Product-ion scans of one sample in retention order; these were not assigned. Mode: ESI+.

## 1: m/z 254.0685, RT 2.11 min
peak_mz;RA
156.010;100.00
188.082;22.61
108.043;19.10
147.082;18.71
160.089;17.15
236.938;15.78
251.190;14.23
143.935;12.87
188.932;12.87
214.938;12.48
223.920;11.89
232.743;11.89
172.065;11.30
149.136;10.92
153.128;10.72
170.027;10.53
186.932;10.14
167.083;9.94
219.209;9.94
123.118;9.75
181.912;9.75
99.057;9.55
100.057;9.55
187.926;9.55
192.182;9.55
249.094;9.55
176.184;9.36
231.930;9.36
130.945;9.16
234.952;9.16
157.015;8.97
225.934;8.97
145.061;8.77
236.047;8.77
161.009;8.58
219.067;8.38

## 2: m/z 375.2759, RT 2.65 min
peak_mz;RA
115.074;100.00
318.044;59.82
369.893;59.82
158.120;54.10
336.073;52.45
311.028;50.81
326.916;50.81
316.692;50.00
127.075;48.35
276.038;47.55
277.034;46.74
281.025;46.74
340.658;45.90
331.011;44.26
203.007;43.45
340.032;43.45
369.343;43.45
254.051;42.64
296.209;42.64
313.203;42.64
281.349;41.80
304.206;40.99
357.992;40.99
359.744;40.99
355.148;40.16
101.060;39.35
186.148;37.70
348.053;37.70
116.080;36.89
264.144;36.89
324.833;36.89
116.105;36.06
239.163;36.06
310.022;36.06
267.745;34.44
373.114;34.44

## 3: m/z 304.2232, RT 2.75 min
peak_mz;RA
275.039;100.00
158.975;68.02
276.038;21.45
277.034;16.35
129.071;14.81
196.990;11.73
170.136;8.06
263.896;7.35
159.978;7.11
263.918;6.99
191.026;6.76
239.065;6.76
162.025;6.52
153.071;6.28
181.063;6.28
247.017;6.28
204.936;6.16
154.124;6.04
193.979;6.04
194.945;6.04
205.107;6.04
298.089;5.69
129.139;5.57
225.142;5.57
226.077;5.33
302.215;5.33
236.121;5.21
293.109;5.09
245.088;4.98
274.754;4.86
247.883;4.74
160.972;4.62
169.123;4.62
262.040;4.39
132.963;4.27
266.923;4.27

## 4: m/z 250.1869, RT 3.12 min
peak_mz;RA
232.077;100.00
233.074;54.61
110.951;48.47
208.940;45.39
150.190;44.62
165.032;43.10
217.119;42.30
176.062;40.01
176.173;39.24
195.081;39.24
138.980;38.48
151.912;37.68
205.943;37.68
241.019;36.16
185.921;35.39
204.080;34.61
181.079;33.85
225.925;32.30
167.917;31.54
154.062;30.00
179.103;30.00
211.982;30.00
226.973;30.00
181.920;29.23
203.066;29.23
220.944;28.47
183.035;27.69

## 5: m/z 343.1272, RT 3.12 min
peak_mz;RA
163.078;100.00
169.101;97.87
240.229;89.37
290.095;78.74
271.912;74.43
341.212;72.30
263.046;70.17
282.909;69.11
234.019;64.86
300.191;62.73
183.097;61.67
209.078;60.60
189.054;59.54
328.090;59.54
341.160;59.54
301.067;58.48
323.916;56.38
134.110;55.32
147.895;53.19
168.087;53.19
229.070;52.13
277.952;52.13
299.158;52.13
310.705;52.13
144.814;50.00
213.113;50.00
237.134;50.00
184.079;48.94
107.973;47.87
308.126;46.81
308.234;45.75
313.228;44.68
318.124;44.68
229.044;43.62
281.189;43.62
239.074;41.49

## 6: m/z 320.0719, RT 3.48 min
peak_mz;RA
304.048;100.00
238.053;75.96
275.025;67.31
260.001;58.65
318.147;38.90
260.060;36.43
265.018;36.43
273.022;36.43
276.085;36.43
236.099;35.21
229.271;34.57
107.956;33.96
191.081;33.35
204.029;31.49
278.244;31.49
302.056;31.49
128.065;30.88
133.912;30.88
151.030;30.88
223.994;30.88
186.983;30.27
203.081;30.27
301.029;30.27
106.067;29.63
213.098;29.63
219.138;29.63
239.063;29.63
256.056;29.63
142.079;28.41
144.076;28.41
215.785;28.41
129.956;27.80
149.131;27.80
196.002;27.80
197.092;27.80
178.018;27.16

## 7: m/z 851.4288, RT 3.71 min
peak_mz;RA
437.192;100.00
438.198;39.01
808.012;12.18
439.198;11.43
727.929;8.45
588.662;7.70
581.909;7.20
754.309;7.08
245.166;6.96
416.218;6.96
848.514;6.83
471.954;6.71
301.012;6.59
381.131;6.34
437.238;6.34
763.291;6.34
482.533;6.09
299.358;5.96
348.276;5.84
790.623;5.84
237.952;5.71
411.798;5.59
289.699;5.47
573.236;5.34
676.836;5.34
775.027;5.22
438.428;5.09
523.803;5.09
482.979;4.97
437.080;4.85
453.172;4.85
540.245;4.85
675.992;4.85
802.583;4.85
435.222;4.72
319.940;4.60

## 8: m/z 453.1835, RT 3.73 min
peak_mz;RA
407.208;100.00
441.299;93.54
313.207;90.35
369.157;90.35
274.883;88.72
101.056;87.08
370.820;87.08
433.792;87.08
369.030;85.52
324.239;80.63
399.768;80.63
448.167;80.63
451.255;80.63
250.900;79.06
262.208;79.06
385.881;79.06
408.828;79.06
341.228;75.80
423.851;75.80
336.102;74.17
255.954;72.60
451.188;72.60
438.129;67.74
373.384;66.15
428.051;66.15
373.892;64.51
259.932;62.92
413.293;62.92
250.846;61.28
290.689;61.28
320.894;61.28
321.204;61.28
326.330;59.69
279.091;58.06
367.831;58.06
416.308;58.06

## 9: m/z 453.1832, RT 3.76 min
peak_mz;RA
356.233;100.00
158.973;98.39
265.099;96.77
367.876;91.93
160.978;88.70
232.054;88.70
187.052;85.47
319.150;80.63
384.202;79.01
410.822;79.01
451.344;77.45
321.982;75.83
305.850;74.22
324.400;74.22
408.776;74.22
408.880;72.60
173.094;70.99
416.511;70.99
354.215;69.37
359.254;67.76
382.827;67.76
451.200;67.76
289.090;64.53
414.998;64.53
449.676;64.53
244.942;59.69
251.164;59.69
394.862;58.07
205.866;56.46
449.158;45.16

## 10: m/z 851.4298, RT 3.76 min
peak_mz;RA
437.193;100.00
438.196;28.64
439.198;11.51
437.298;9.37
808.001;6.87
688.724;4.73
781.860;4.73
809.014;4.73
330.187;4.64
248.162;4.46
436.880;4.46
678.965;4.46
436.082;4.37
327.107;4.19
335.195;4.19
369.695;4.10
708.109;4.01
184.079;3.92
304.037;3.92
356.034;3.92
256.907;3.84
543.974;3.84
785.453;3.84
430.925;3.75
807.545;3.75
438.145;3.66
742.087;3.66
435.177;3.57
437.150;3.57
438.295;3.57
727.279;3.57
804.033;3.57
392.297;3.48
441.533;3.48
828.049;3.48
389.398;3.39

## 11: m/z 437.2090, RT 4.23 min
peak_mz;RA
161.069;100.00
317.890;65.80
329.310;43.24
208.863;42.59
303.125;41.94
370.897;39.37
265.074;38.72
260.189;38.07
313.203;36.14
375.883;35.48
104.113;34.85
273.717;33.55
306.146;33.55
357.343;33.55
306.818;32.90
140.071;32.27
240.095;31.62
255.124;31.62
344.145;31.62
397.222;30.33
350.902;29.68
295.194;28.40
255.191;27.75
399.382;27.75
293.804;27.10
414.168;27.10
355.974;26.45
328.135;24.51
369.672;24.51
404.375;24.51
297.296;23.88
302.008;23.88
275.907;23.23
240.948;22.58
311.179;22.58
392.218;22.58

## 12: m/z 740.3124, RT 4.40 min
peak_mz;RA
356.058;100.00
358.055;54.30
357.062;23.38
407.216;15.52
360.049;11.19
408.228;10.80
359.057;6.63
390.039;5.40
504.265;5.33
347.226;5.17
653.257;4.86
468.172;4.55
706.438;4.32
278.885;4.24
406.655;4.24
136.073;4.17
355.077;4.17
541.258;4.17
694.779;4.17
407.260;3.93
737.583;3.93
641.730;3.86
357.005;3.78
357.789;3.78
184.074;3.63
226.952;3.55
403.879;3.55
589.730;3.47
415.857;3.39
357.118;3.32
361.048;3.24
378.267;3.24
322.972;3.16
423.147;3.16
583.908;3.16
189.878;3.09

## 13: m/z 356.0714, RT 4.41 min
peak_mz;RA
158.978;100.00
155.109;96.77
217.037;95.23
317.107;93.62
338.071;90.47
98.067;88.86
116.939;88.86
293.692;87.24
354.302;82.48
226.757;80.94
347.909;79.33
311.973;77.79
275.167;72.98
141.968;69.83
146.108;66.64
227.120;66.64
227.996;66.64
315.094;66.64
131.068;65.07
185.006;65.07
317.071;65.07
217.794;63.45
300.068;63.45
301.154;63.45
285.136;61.88

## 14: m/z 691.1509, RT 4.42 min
peak_mz;RA
356.058;100.00
358.055;66.21
357.062;28.37
359.059;13.21
360.053;6.25
361.054;2.46

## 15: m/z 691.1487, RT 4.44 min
peak_mz;RA
356.058;100.00
358.055;63.18
357.061;21.77
359.058;13.04
360.052;9.82

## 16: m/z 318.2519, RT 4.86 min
peak_mz;RA
316.226;100.00
286.165;77.81
237.787;65.55
274.899;64.47
275.896;62.26
187.073;58.91
220.983;57.78
190.998;54.45
220.129;54.45
294.968;54.45
162.002;53.35
279.959;53.35
301.078;53.35
242.928;51.13
316.179;51.13
315.853;44.47
249.239;40.01
253.899;40.01
281.169;40.01

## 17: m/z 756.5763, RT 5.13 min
peak_mz;RA
184.073;100.00
551.508;11.14
133.103;9.35
337.277;8.53
294.313;7.98
362.296;7.43
398.214;7.43
538.808;7.43
480.987;7.01
549.444;7.01
324.923;6.74
185.076;6.33
671.098;6.33
612.527;6.19
374.061;6.05
590.745;5.91
124.997;5.78
573.475;5.50
611.533;5.36
681.549;5.09
705.185;4.95
330.285;4.82
568.422;4.82

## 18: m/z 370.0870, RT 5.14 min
peak_mz;RA
221.231;100.00
256.263;100.00
178.111;98.41
310.127;93.62
298.807;92.03
333.238;92.03
314.981;90.43
355.902;88.84
257.932;87.31
214.067;85.71
264.963;84.12
368.189;84.12
165.160;82.52
340.218;82.52
351.178;82.52
109.098;80.93
273.249;80.93
333.291;80.93
234.918;79.34
282.251;79.34
367.426;79.34
367.842;79.34
344.976;77.74
366.847;74.62
184.133;73.02
206.912;71.43
271.896;69.83
105.881;66.64
329.190;66.64
336.194;66.64
345.127;66.64
367.815;65.05
149.127;63.49
257.957;63.49

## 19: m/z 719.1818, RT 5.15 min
peak_mz;RA
370.073;100.00
372.071;52.59
371.077;18.44
373.075;14.21
374.063;8.62
386.057;3.12
457.306;2.90
601.001;2.77
388.101;2.42
373.027;2.29
379.254;2.29
465.902;2.25
129.071;2.21
349.830;2.21
371.219;2.21
197.993;2.17
226.143;2.17
375.065;2.17
275.033;2.08
364.910;2.08
372.289;2.08
377.416;2.08
611.380;2.04

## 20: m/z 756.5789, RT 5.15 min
peak_mz;RA
184.073;100.00
573.492;12.43
146.985;11.56
185.073;11.13
551.500;10.26
185.027;9.25
225.196;9.11
361.278;9.11
203.177;8.67
308.105;8.53
484.401;8.38
98.065;8.09
712.175;8.09
734.708;8.09
655.160;7.95
667.027;7.23
493.892;6.93
232.151;6.79
565.234;6.79
552.495;6.65
623.089;6.65
98.989;6.50
185.092;6.50
166.056;6.36
372.078;6.36
391.994;6.36
130.881;6.07
370.062;6.07
374.069;6.07
515.906;6.07
478.325;5.92
577.737;5.64
697.561;5.35
464.164;5.20
702.799;5.20
367.240;5.06

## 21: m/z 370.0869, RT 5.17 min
peak_mz;RA
230.001;100.00
365.849;100.00
336.369;92.75
256.751;88.39
307.931;85.50
233.131;82.62
320.210;82.62
149.025;79.74
283.888;79.74
326.338;75.37
359.967;72.49
139.025;71.05
364.925;71.05
198.141;69.56
305.941;69.56
367.121;69.56
215.180;68.12
352.813;68.12
199.167;65.24
217.777;65.24
259.003;65.24
251.953;63.80
307.983;63.80
224.048;62.31
318.081;62.31
288.928;60.87
302.810;60.87
280.272;59.43
221.133;56.55
308.864;56.55
351.293;56.55
355.058;55.07

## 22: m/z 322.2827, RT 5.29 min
peak_mz;RA
319.138;100.00
211.956;94.10
290.954;88.24
145.020;85.32
157.115;82.34
236.173;79.41
217.964;77.95
265.116;77.95
318.990;77.95
303.967;76.49
276.177;73.51
298.973;73.51
320.253;73.51
190.941;70.59
208.944;67.66
303.870;67.66
217.876;64.73
204.111;63.22
241.906;63.22
267.931;63.22
277.094;63.22
320.226;61.76
220.164;58.83
257.213;58.83
315.193;58.83
302.083;57.37
300.023;54.39
319.246;54.39
164.894;51.46

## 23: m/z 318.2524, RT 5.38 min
peak_mz;RA
293.900;100.00
142.910;94.91
107.859;93.22
149.818;91.52
301.214;88.13
164.881;84.73
191.942;83.04
257.976;83.04
262.112;83.04
299.158;83.04
195.248;81.34
298.165;81.34
304.707;81.34
255.185;69.51
141.101;66.11
223.917;66.11
217.906;64.42
167.922;62.72
259.163;62.72
202.996;61.02
209.948;59.33

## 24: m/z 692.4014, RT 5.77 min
peak_mz;RA
365.136;100.00
366.137;15.72
367.152;14.87
205.144;11.18
365.241;7.62
318.234;7.12
251.136;7.00
204.131;6.76
599.315;6.76
606.476;6.76
152.098;6.63
243.105;6.63
304.221;6.63
349.242;6.63
614.247;6.51
227.921;6.39
462.755;6.39
312.117;6.14
367.210;6.14
392.309;6.14
351.234;6.02
350.232;5.90
207.852;5.77
250.147;5.77
250.201;5.77
319.246;5.65
324.328;5.40
298.794;5.28
303.004;5.16
646.426;5.04
658.750;5.04
324.952;4.91
624.804;4.91
642.834;4.91
669.038;4.91
349.183;4.79

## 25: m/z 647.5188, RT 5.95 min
peak_mz;RA
320.256;100.00
321.259;26.12
250.139;22.28
205.143;8.34
204.132;5.99
305.221;5.93
206.157;5.86
251.142;5.86
304.229;5.41
350.228;4.95
322.260;4.82
151.099;3.71
215.186;3.39
353.261;3.39
308.172;3.32
578.110;3.32
156.987;3.26
220.935;3.26
320.200;3.26
481.223;3.26
552.526;3.26
274.748;3.19
301.233;3.19
234.144;3.13
352.275;3.13
553.836;3.13
631.255;3.06
348.287;3.00
167.209;2.93
281.165;2.93
348.243;2.93
206.137;2.87
208.265;2.87
559.822;2.87
299.210;2.80
320.709;2.80

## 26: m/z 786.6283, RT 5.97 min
peak_mz;RA
184.073;100.00
783.573;37.28
782.562;26.56
185.079;10.17
577.507;9.61
394.834;9.18
338.279;8.90
725.997;8.05
424.822;7.91
467.268;7.91
457.016;7.48
601.503;7.06
706.542;6.92
124.997;6.78
366.328;6.78
466.812;6.78
474.131;6.78
642.914;6.78
733.629;6.78
121.098;6.64
146.978;6.64
773.504;6.64
337.296;6.49
657.779;6.49
761.577;6.49
400.233;6.35
95.087;6.21
337.265;6.07
406.113;6.07
784.586;6.07
109.841;5.93
320.256;5.93
485.965;5.93
622.771;5.79
126.065;5.65
162.839;5.65

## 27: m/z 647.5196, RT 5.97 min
peak_mz;RA
320.256;100.00
321.259;43.26
205.144;14.47
250.141;11.19
322.263;5.91
304.232;4.84
347.240;4.09
173.964;4.03
158.852;3.59
320.079;3.59
206.157;3.46
424.195;3.46
348.287;3.33
645.687;3.33
348.227;3.21
507.809;3.21
234.140;3.14
251.145;3.14
645.500;3.08
318.244;2.89
320.325;2.89
404.043;2.89
194.112;2.83
532.788;2.83
257.918;2.77
320.664;2.77
512.122;2.77
204.132;2.70
250.966;2.70
281.265;2.70
245.132;2.64
357.100;2.64
193.030;2.58
309.847;2.52
512.869;2.52
519.799;2.52

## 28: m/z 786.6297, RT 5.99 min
peak_mz;RA
184.072;100.00
783.568;26.00
782.567;18.59
185.078;14.94
146.981;13.73
784.565;10.33
600.501;9.84
165.992;9.48
773.880;9.11
361.168;8.26
716.200;7.53
724.481;7.29
184.041;6.93
783.184;6.93
709.915;6.81
283.020;6.68
146.081;6.32
337.275;6.32
430.223;6.32
465.262;6.32
467.259;6.32
551.502;6.20
604.063;6.20
723.509;6.20
156.985;6.08
446.265;6.08
768.930;6.08
734.583;5.95
762.132;5.95
505.360;5.83
160.988;5.71
726.941;5.71
460.793;5.59
491.273;5.47
670.479;5.47
720.652;5.47

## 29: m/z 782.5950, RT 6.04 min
peak_mz;RA
184.072;100.00
146.980;18.40
577.514;10.82
599.500;9.27
94.930;8.71
296.888;8.29
109.121;8.01
402.964;8.01
700.732;8.01
780.053;8.01
753.992;7.73
137.133;7.31
163.146;7.17
781.075;7.03
185.078;6.74
736.386;6.74
779.580;6.60
752.021;6.46
185.100;6.32
322.275;6.04
339.272;6.04
300.226;5.90
361.259;5.90
375.154;5.90
477.764;5.90
239.243;5.76
260.112;5.76
483.237;5.76
582.510;5.76
724.508;5.76
359.262;5.62
578.512;5.62
738.352;5.62
501.303;5.48
761.056;5.48
580.523;5.34

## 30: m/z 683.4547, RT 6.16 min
peak_mz;RA
602.729;100.00
330.889;93.71
426.736;87.47
194.118;85.93
638.072;85.93
158.965;84.38
576.189;84.38
557.208;81.24
609.297;81.24
539.274;79.69
645.400;79.69
114.142;73.40
645.309;73.40
359.209;71.85
403.296;71.85
634.819;70.31
407.157;68.71
592.051;68.71
641.821;67.16
245.144;64.07
304.082;64.07
309.273;64.07
320.869;64.07
597.957;64.07
294.244;62.47
433.283;62.47
593.873;60.93
483.491;59.38
662.457;59.38
177.159;57.81
243.124;57.81
318.991;57.81
347.983;54.66

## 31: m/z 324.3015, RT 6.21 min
peak_mz;RA
264.267;100.00
265.272;16.76
294.276;13.09
306.280;12.21
247.238;7.90
252.268;6.46
282.275;5.75
256.130;5.67
253.272;5.35
131.828;5.03
321.943;4.79
223.138;4.63
170.989;4.47
199.215;4.47
211.198;4.47
257.140;4.31
299.145;4.31
111.083;4.23
236.240;4.23
266.273;4.23
267.193;4.23
123.116;4.15
277.193;3.99
205.877;3.91
239.126;3.91
284.304;3.83
141.958;3.75
191.081;3.75
97.967;3.67
96.076;3.51
296.292;3.51
198.231;3.43
121.099;3.19
178.925;3.19
266.881;3.19
314.138;3.19

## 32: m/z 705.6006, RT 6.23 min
peak_mz;RA
364.281;100.00
184.076;38.33
365.286;29.74
366.287;10.61
365.130;8.19
683.794;7.38
364.166;6.98
383.199;6.67
177.109;6.17
583.129;6.17
211.135;5.87
569.043;5.76
185.077;5.66
342.269;5.66
146.108;5.36
179.074;5.36
267.160;5.36
221.136;5.26
307.854;5.26
175.095;5.16
340.027;5.16
488.728;5.16
686.283;4.95
362.933;4.85
661.454;4.75
291.222;4.65
472.815;4.65
232.879;4.55
363.953;4.55
366.120;4.55
451.441;4.55
441.224;4.45
383.142;4.25
249.829;4.14
335.264;4.14
478.752;4.14

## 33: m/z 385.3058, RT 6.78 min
peak_mz;RA
295.193;100.00
313.201;82.70
314.039;72.81
123.118;65.40
297.276;65.40
131.000;64.16
305.061;64.16
197.053;62.93
332.219;60.46
311.190;59.22
366.184;57.98
383.216;56.75
331.211;54.28
342.807;54.28
125.004;49.38
304.065;48.12
314.208;48.12
257.089;46.89
295.885;44.42
323.229;44.42

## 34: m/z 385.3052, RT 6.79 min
peak_mz;RA
313.203;100.00
295.197;40.48
144.997;34.70
369.657;33.53
296.205;32.95
144.083;31.81
277.237;31.81
346.896;31.81
254.039;31.23
223.941;30.65
304.707;30.65
189.087;30.07
252.952;30.07
328.163;30.07
295.946;29.49
306.069;29.49
320.200;28.91
264.266;28.33
275.923;28.33
333.231;28.33
184.889;27.19
272.162;26.61
340.876;26.61
104.107;26.03
299.940;26.03
168.979;25.45
253.890;25.45
122.023;24.87
158.938;24.29
226.173;24.29
304.072;24.29
335.155;24.29
359.241;24.29
337.720;23.70
366.283;23.12

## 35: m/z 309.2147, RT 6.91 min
peak_mz;RA
221.147;100.00
307.229;96.75
120.931;82.61
137.096;69.54
277.034;69.54
266.280;68.45
99.041;60.85
307.205;60.85
153.167;59.75
279.799;59.75
289.202;59.75
267.163;58.69
292.928;56.50
201.076;55.41
167.088;54.35
240.102;52.16
194.021;51.06
229.076;50.00
307.142;50.00
307.181;48.90
161.095;46.71
285.059;45.65
222.149;44.56
166.823;43.46
217.154;43.46
229.877;43.46
251.268;43.46
220.096;42.37
288.904;41.31
245.191;40.21

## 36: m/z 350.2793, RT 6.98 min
peak_mz;RA
304.258;100.00
194.114;89.76
180.099;65.59
195.114;53.01
151.096;50.24
165.111;44.19
309.204;36.27
240.090;33.02
205.912;29.30
226.123;29.30
194.002;28.84
196.092;27.90
308.203;27.44
287.044;26.97
192.947;26.05
270.949;25.59
302.246;25.59
136.076;25.12
109.101;24.65
348.291;23.25
210.109;22.79
306.235;22.79
184.892;22.32
301.051;22.32
150.091;21.85
184.073;21.85
168.100;20.47
306.940;20.47
224.090;20.00
261.831;20.00
222.749;19.54
169.103;18.60
193.102;18.60
214.979;18.60
305.265;18.60
308.979;18.60

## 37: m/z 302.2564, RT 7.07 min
peak_mz;RA
117.073;100.00
190.872;88.40
172.938;85.53
249.226;85.53
131.086;82.62
259.295;81.17
239.912;79.71
171.028;76.80
212.948;76.80
273.177;76.80
286.997;76.80
280.866;75.39
300.116;75.39
139.991;73.93
210.086;73.93
209.882;72.48
100.977;69.56
261.095;69.56
199.176;68.11
238.945;66.65
133.064;65.24
297.043;63.79
236.901;62.33
263.747;62.33
299.899;62.33
157.102;60.87
261.130;60.87
282.271;59.42
224.009;55.10
276.915;55.10
291.949;55.10
283.107;53.64

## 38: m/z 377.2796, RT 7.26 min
peak_mz;RA
287.235;100.00
245.234;78.45
195.120;64.60
164.129;60.75
259.234;55.38
176.102;52.32
269.223;48.47
302.242;48.47
105.067;46.90
259.013;45.37
96.089;43.84
137.131;43.05
189.164;43.05
291.167;43.05
163.101;41.52
350.287;40.78
183.054;39.23
305.245;39.23
121.100;38.46
298.859;38.46
362.277;38.46
364.279;37.70
100.073;36.91
104.890;36.91
135.082;36.91
171.119;36.91
247.226;36.91
250.075;36.91
95.086;36.15
156.985;36.15
272.237;36.15
375.205;36.15
113.099;35.38
187.145;35.38
203.146;35.38
311.836;34.62

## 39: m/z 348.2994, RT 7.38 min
peak_mz;RA
151.099;100.00
160.089;94.16
228.203;91.21
165.091;88.25
158.974;85.30
237.060;80.87
284.928;75.03
338.759;72.08
296.282;70.60
208.983;69.13
282.746;58.83
295.060;57.35
305.033;55.91
258.059;54.43
123.021;52.95
337.760;52.95

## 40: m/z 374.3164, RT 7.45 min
peak_mz;RA
158.980;100.00
310.040;98.40
246.074;89.07
315.262;84.36
332.821;76.53
372.293;76.53
354.208;70.31
207.840;68.76
226.179;67.20
196.016;65.60
352.167;59.38

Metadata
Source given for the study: Homo sapiens
Instrument: maXis
Preparation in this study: Samples extracted with ethyl acetate or methanol; analysed by LC-MS/MS on a maXis qTOF instrument.
Extract: ethyl acetate
Clinical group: cystic fibrosis
Dataset: Lung cysticFibrosis tandemMS
